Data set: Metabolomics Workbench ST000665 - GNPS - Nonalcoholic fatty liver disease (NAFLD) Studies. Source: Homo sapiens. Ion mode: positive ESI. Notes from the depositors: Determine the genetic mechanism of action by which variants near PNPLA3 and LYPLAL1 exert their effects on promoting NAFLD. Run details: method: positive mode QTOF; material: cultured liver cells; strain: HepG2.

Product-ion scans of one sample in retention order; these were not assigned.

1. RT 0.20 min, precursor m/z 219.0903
mass/charge: 54.9852 56.9643 71.9494 98.9711 116.9807 158.9885 159.0252 176.9988 177.0340 203.1325
Int.: 5 2 4 100 3 21 21 3 3 2

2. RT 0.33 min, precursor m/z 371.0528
mass/charge: 116.9622 134.9726 192.8898 195.0269 268.2529 268.9352 310.9897 328.9927 353.0332 354.1918
Int.: 67 8 9 100 45 27 16 38 16 10

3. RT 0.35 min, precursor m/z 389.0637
mass/charge: 116.9676 134.9787 152.9903 177.0421 195.0359 283.0474 329.0101 371.0543 372.2315 389.0627
Int.: 32 4 2 4 100 1 2 19 1 5

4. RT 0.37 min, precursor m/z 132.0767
mass/charge: 56.0485 69.0676 72.0542 86.0688 86.0930 87.0517 87.0759 90.0512 114.0631 115.0417
Int.: 2 7 2 2 78 5 2 100 5 3

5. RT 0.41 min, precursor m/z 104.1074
mass/charge: 56.0517 57.8893 58.0680 59.0752 60.0839 104.1092
Int.: 1 1 66 7 76 100

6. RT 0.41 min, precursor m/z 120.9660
mass/charge: 61.0681 77.0408 79.9917 80.0046 103.1162 120.9666
Int.: 32 5 22 9 6 100

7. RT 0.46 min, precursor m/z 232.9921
mass/charge: 55.0580 136.9418 150.9614 150.9767 150.9979 151.1223 172.9009 172.9158 198.1490 232.9903
Int.: 1 1 2 7 2 5 1 1 3 100

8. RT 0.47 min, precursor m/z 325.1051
mass/charge: 136.9423 144.9269 160.8992 243.0260 264.9930 265.1602 325.1049
Int.: 7 5 42 2 3 6 100

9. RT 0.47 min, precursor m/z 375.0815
mass/charge: 112.8933 136.9762 276.8890 277.0857 277.1633 292.8763 304.2328 314.9900 322.2501 375.0799
Int.: 6 5 6 11 5 9 11 16 11 100

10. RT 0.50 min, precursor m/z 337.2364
mass/charge: 121.0631 164.0745 201.0485 254.9744 279.0952 292.2035 301.2267 319.2315 320.1986 337.2338
Int.: 11 11 9 19 34 64 10 43 23 100

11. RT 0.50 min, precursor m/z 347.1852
mass/charge: 136.9352 138.9741 180.9639 246.1120 249.0600 287.1194 287.1584 302.9700 329.2463 347.1843
Int.: 2 2 2 2 3 4 14 13 3 100

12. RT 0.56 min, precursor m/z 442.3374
mass/charge: 59.0517 117.0917 175.1316 233.1745 291.2169 291.2371 349.2663 407.2828 425.3101 442.3362
Int.: 15 12 18 7 6 2 2 2 100 76
